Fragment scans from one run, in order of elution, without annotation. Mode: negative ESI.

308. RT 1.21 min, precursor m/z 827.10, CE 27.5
strong (>30%): 665.02 502.93
medium (5-30%): 749.04 766.96 341.06 707.18 587.10 604.99 545.24 442.99 485.09 383.13
weak (<5%): 604.26 340.41 748.40

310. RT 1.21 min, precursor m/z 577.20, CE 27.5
strong (>30%): 383.06 397.17
medium (5-30%): 221.08 179.06 415.13 340.82 442.88 425.07 299.92 384.23 323.08
weak (<5%): 398.29 406.93 416.14 280.75 253.04 233.05 220.11 430.19 255.16 234.04 487.20 178.19

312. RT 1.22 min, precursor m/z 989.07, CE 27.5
strong (>30%): 827.12 665.17
medium (5-30%): 323.16 707.26 749.08 911.26 503.01 587.07 928.95 767.05 869.22 605.06
weak (<5%): 766.44 545.28 664.39 971.16

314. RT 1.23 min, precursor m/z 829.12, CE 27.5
strong (>30%): 665.08 666.06 502.97
medium (5-30%): 503.94 749.99 766.96 768.05 748.99 340.97 586.90 587.97 708.29 442.88 604.46
weak (<5%): 485.14 545.28 707.20 605.97 605.21 341.98 809.03 383.13 443.91 486.16 546.40 424.90

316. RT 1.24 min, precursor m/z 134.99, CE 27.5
strong (>30%): 134.92
weak (<5%): 92.03 91.03

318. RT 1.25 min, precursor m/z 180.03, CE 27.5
strong (>30%): 162.94
medium (5-30%): 179.96 135.97 119.06 93.00

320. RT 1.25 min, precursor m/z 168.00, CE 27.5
strong (>30%): 123.98 147.93
weak (<5%): 168.01 150.98 123.01

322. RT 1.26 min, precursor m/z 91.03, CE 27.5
strong (>30%): 90.91
medium (5-30%): 70.92 59.00
weak (<5%): 88.96

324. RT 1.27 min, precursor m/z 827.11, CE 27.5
strong (>30%): 665.06 749.16 503.03
medium (5-30%): 766.99 587.06 809.01 485.16 545.25 707.20 442.99 383.13 340.94 605.10
weak (<5%): 766.34

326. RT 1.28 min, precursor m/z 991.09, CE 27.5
strong (>30%): 828.03 485.22 827.03 666.04 486.20 665.03
medium (5-30%): 912.02 750.02 605.07 606.12 870.30 749.04 930.04 911.19 708.34 768.03 383.17 929.38
weak (<5%): 766.93 707.24 869.23 384.17

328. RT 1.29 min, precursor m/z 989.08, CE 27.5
strong (>30%): 827.03 485.17 664.99
medium (5-30%): 605.01 911.13 749.02 383.17 707.17 869.23 766.94 928.92
weak (<5%): 502.94 545.17 587.07

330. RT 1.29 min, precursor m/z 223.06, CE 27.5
strong (>30%): 206.14
medium (5-30%): 205.16

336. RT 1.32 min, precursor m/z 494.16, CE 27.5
strong (>30%): 464.02 434.22 160.97 455.10 485.10
medium (5-30%): 413.14 370.16 476.31 321.24 475.31 313.36 484.17 371.15 320.44 349.24 453.11 240.07 432.09 450.40
weak (<5%): 449.32 477.39 158.80 368.10 334.33 277.26 465.54 236.26 401.99

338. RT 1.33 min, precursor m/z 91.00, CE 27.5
strong (>30%): 90.88
medium (5-30%): 71.00 58.88
weak (<5%): 88.98

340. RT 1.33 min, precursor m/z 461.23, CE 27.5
strong (>30%): 417.14
medium (5-30%): 418.18 387.17 399.13 425.08 431.09
weak (<5%): 413.16 388.17

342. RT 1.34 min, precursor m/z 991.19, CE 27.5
strong (>30%): 666.07 828.00 665.07 912.30 827.15 750.05
medium (5-30%): 930.09 911.69 503.01 503.98 605.94 604.98 748.97 768.19 767.55 972.10 870.43 708.32 546.31 545.29 707.28 485.22
weak (<5%): 869.57 340.93 575.97 574.89 486.18 829.09

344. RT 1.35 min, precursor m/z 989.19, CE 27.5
strong (>30%): 826.99 665.18 911.30 749.07
medium (5-30%): 502.89 605.08 766.97 545.23 707.16 664.51 970.99 574.82 929.25 647.24 869.24 485.16 604.46
weak (<5%): 340.95 910.69 928.58 383.19 586.87 442.78 809.05

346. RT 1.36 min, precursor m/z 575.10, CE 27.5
strong (>30%): 515.33 544.99 531.03 536.04 494.23 339.98 415.15
medium (5-30%): 558.47 536.85 376.06 434.16 453.49 180.13 530.18 505.20 553.70 424.06 557.36 460.88 495.89 556.31 428.75 354.91 395.30 372.24 532.24 422.08 379.92

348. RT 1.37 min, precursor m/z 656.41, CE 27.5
strong (>30%): 626.06 617.19 575.16 596.36
medium (5-30%): 494.23 610.81 545.18 638.35
weak (<5%): 515.28 577.19 312.89 576.23 639.37 637.19 617.95

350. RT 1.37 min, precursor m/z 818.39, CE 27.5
strong (>30%): 737.17 779.16 758.25 788.11
medium (5-30%): 677.19 698.13 656.10 707.16
weak (<5%): 779.88 625.96 617.19 738.36 647.17

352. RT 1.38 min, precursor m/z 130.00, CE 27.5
strong (>30%): 130.14

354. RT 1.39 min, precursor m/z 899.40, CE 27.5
strong (>30%): 818.14 860.25 839.27 737.13 758.38 869.23
medium (5-30%): 779.22 788.08 698.21 818.83 647.20 826.87
weak (<5%): 707.16 819.84 665.18 779.85 485.21 837.79

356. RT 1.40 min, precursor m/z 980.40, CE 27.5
strong (>30%): 899.14 941.18 818.27 920.32 950.29
medium (5-30%): 860.27 839.38 779.21 869.30 788.19 728.22
weak (<5%): 737.25 485.22 707.32 941.88 900.16 887.41

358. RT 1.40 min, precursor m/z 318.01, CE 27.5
strong (>30%): 274.08

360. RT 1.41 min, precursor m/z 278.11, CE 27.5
strong (>30%): 188.04 230.07
medium (5-30%): 116.08 218.07 259.99 160.91 158.01 100.98
weak (<5%): 200.10 206.10

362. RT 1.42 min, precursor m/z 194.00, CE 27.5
strong (>30%): 99.95
weak (<5%): 93.00

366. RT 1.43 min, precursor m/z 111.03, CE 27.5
strong (>30%): 110.96

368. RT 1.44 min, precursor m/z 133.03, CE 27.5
strong (>30%): 133.02

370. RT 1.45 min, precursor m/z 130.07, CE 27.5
strong (>30%): 130.16

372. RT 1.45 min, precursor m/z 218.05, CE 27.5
strong (>30%): 88.07
weak (<5%): 146.01

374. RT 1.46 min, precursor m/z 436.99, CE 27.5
strong (>30%): 218.21

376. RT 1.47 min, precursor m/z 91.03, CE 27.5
strong (>30%): 90.89
medium (5-30%): 70.88 59.02
weak (<5%): 88.87

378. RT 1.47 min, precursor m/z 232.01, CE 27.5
strong (>30%): 151.99
medium (5-30%): 153.01 151.01
weak (<5%): 79.85 80.99

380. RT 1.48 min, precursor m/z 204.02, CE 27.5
strong (>30%): 159.99
weak (<5%): 160.98

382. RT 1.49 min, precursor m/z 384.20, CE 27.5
strong (>30%): 135.07 248.15 254.01
medium (5-30%): 188.02 175.98 128.91 255.15
weak (<5%): 249.07 136.04 134.01 283.06

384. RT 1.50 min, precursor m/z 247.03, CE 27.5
strong (>30%): 117.93 128.08

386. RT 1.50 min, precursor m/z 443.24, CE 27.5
strong (>30%): 401.16 326.07 399.18 381.19
medium (5-30%): 425.12 357.23 400.41 402.18 327.23 355.19 339.22 382.22 383.21 340.16 282.10 314.24 358.27
weak (<5%): 426.16 356.39 284.11

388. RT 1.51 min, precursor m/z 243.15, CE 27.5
strong (>30%): 198.05
medium (5-30%): 201.10 180.04
weak (<5%): 156.09 199.13 226.09

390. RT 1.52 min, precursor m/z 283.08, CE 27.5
strong (>30%): 96.84 203.12
weak (<5%): 204.11

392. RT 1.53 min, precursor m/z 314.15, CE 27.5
strong (>30%): 152.03

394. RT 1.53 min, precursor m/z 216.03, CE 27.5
strong (>30%): 135.99
medium (5-30%): 79.93 80.88 216.03 137.00
weak (<5%): 95.98

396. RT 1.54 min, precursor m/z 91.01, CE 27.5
strong (>30%): 90.96
medium (5-30%): 70.82
weak (<5%): 59.03 88.93

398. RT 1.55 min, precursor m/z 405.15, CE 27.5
strong (>30%): 362.01 289.96 272.05
medium (5-30%): 151.99 220.95 293.18 344.13 182.01 211.88 178.85
weak (<5%): 395.70 140.02 342.30 243.08 324.18 164.01 275.99 385.64 314.25

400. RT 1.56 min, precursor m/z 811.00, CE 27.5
strong (>30%): 405.14

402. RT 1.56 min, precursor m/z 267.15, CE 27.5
strong (>30%): 135.09
weak (<5%): 135.94

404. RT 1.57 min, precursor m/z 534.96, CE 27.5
strong (>30%): 267.09

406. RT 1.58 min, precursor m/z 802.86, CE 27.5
strong (>30%): 535.09 267.06
medium (5-30%): 534.44

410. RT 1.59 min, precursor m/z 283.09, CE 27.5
strong (>30%): 150.96
weak (<5%): 152.00

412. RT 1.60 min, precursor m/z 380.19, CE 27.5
strong (>30%): 308.04
medium (5-30%): 362.11 309.13
weak (<5%): 263.10 363.20 146.04 290.03 200.02

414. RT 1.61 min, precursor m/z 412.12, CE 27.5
strong (>30%): 283.02
medium (5-30%): 134.95 128.07

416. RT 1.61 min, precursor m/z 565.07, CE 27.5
strong (>30%): 282.13

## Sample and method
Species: Rattus norvegicus
Instrument: Thermo Q Exactive Orbitrap
Method: negative mode, reversed phase C18-PFP
Material: brain tissue
Sample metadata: chromatography: Reversed phase; ACE Excel 2 C18-PFP (100 x 2.1mm, 2um)
Title: Cocaine administration and withdrawal
Repository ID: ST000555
